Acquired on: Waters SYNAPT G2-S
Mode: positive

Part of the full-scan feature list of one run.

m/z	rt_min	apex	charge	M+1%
175.148	2.43	2.7e3	-	-
131.049	2.43	2.4e3	-	-
243.065	2.43	2.3e3	-	-
235.108	2.43	1.3e3	-	-
177.128	2.43	1.1e3	-	-
281.150	2.43	8.0e2	-	-
224.128	2.45	8.9e3	-	-
469.074	2.45	7.0e3	-	-
149.097	2.45	6.5e3	1	10
242.139	2.45	6.5e3	-	-
182.129	2.45	5.2e3	-	-
264.121	2.45	3.9e3	-	-
485.047	2.45	2.3e3	-	-
178.123	2.45	1.5e3	-	-
329.153	2.45	1.1e3	-	-
206.118	2.45	8.3e2	-	-
426.176	2.47	4.8e3	-	-
293.026	2.47	1.2e3	-	-
165.091	2.47	1.2e3	-	-
247.020	2.47	1.2e3	-	-
408.164	2.47	1.1e3	-	-
120.081	2.47	1.0e3	-	-
110.061	2.47	4.3e2	-	-
250.107	2.47	3.7e2	-	-
369.152	2.49	2.9e3	-	-
304.121	2.49	2.1e3	-	-
325.174	2.49	2.0e3	-	-
241.105	2.49	1.9e3	-	-
322.132	2.49	1.7e3	-	-
330.228	2.49	1.2e3	-	-
344.114	2.49	6.7e2	-	-
309.132	2.49	6.2e2	-	-
337.162	2.49	3.9e2	-	-
181.086	2.51	2.9e3	-	-
223.096	2.51	2.4e3	-	-
401.180	2.51	1.5e3	-	-
224.092	2.51	1.1e3	-	-
246.074	2.51	8.4e2	-	-
343.136	2.51	7.8e2	-	-
228.159	2.51	6.1e2	-	-
164.038	2.51	4.2e2	-	-
179.090	2.51	3.9e2	-	-
175.076	2.51	3.8e2	-	-
196.095	2.52	2.8e3	-	-
309.181	2.52	2.1e3	-	-
285.076	2.52	1.8e3	-	-
272.092	2.52	4.8e2	-	-
373.147	2.54	9.1e3	1	13
107.050	2.54	6.3e3	-	-
157.123	2.54	5.4e3	-	-
179.034	2.54	4.2e3	-	-
487.063	2.54	3.6e3	-	-
123.044	2.54	3.4e3	-	-
315.144	2.54	3.1e3	-	-
156.066	2.54	2.9e3	-	-
166.123	2.54	2.7e3	-	-
389.119	2.54	2.6e3	-	-
148.040	2.54	2.5e3	-	-
167.034	2.54	2.3e3	-	-
175.133	2.54	2.2e3	-	-
153.019	2.54	2.2e3	-	-
227.070	2.54	2.1e3	-	-
197.116	2.54	2.1e3	1	18
139.112	2.54	2.1e3	-	-
151.039	2.54	2.0e3	-	-
431.098	2.54	1.8e3	-	-
343.187	2.54	1.6e3	-	-
155.107	2.54	1.2e3	-	-
173.117	2.54	1.2e3	-	-
287.090	2.54	9.0e2	-	-
307.165	2.54	8.8e2	-	-
242.139	2.56	5.6e3	-	-
477.103	2.56	5.1e3	-	-
178.086	2.56	4.0e3	-	-
150.092	2.56	3.2e3	-	-
224.129	2.56	2.8e3	-	-
385.146	2.56	2.4e3	-	-
132.081	2.56	2.0e3	-	-
201.113	2.56	1.4e3	-	-
129.067	2.56	1.2e3	-	-
183.102	2.56	1.1e3	-	-
452.155	2.56	1.0e3	-	-
380.192	2.56	7.1e2	-	-
401.115	2.56	5.3e2	-	-
222.113	2.56	4.5e2	-	-
337.212	2.57	2.6e3	-	-
214.144	2.57	1.7e3	-	-
196.134	2.57	1.6e3	-	-
231.102	2.57	1.5e3	-	-
240.160	2.57	1.2e3	-	-
265.156	2.57	1.1e3	-	-
520.183	2.57	9.2e2	-	-
229.120	2.57	6.5e2	-	-
372.239	2.57	5.6e2	-	-
280.120	2.57	5.2e2	-	-
174.092	2.59	3.0e3	1	13
180.139	2.59	2.1e3	-	-
248.127	2.59	2.1e3	-	-
246.113	2.59	1.7e3	-	-
225.110	2.59	1.4e3	-	-
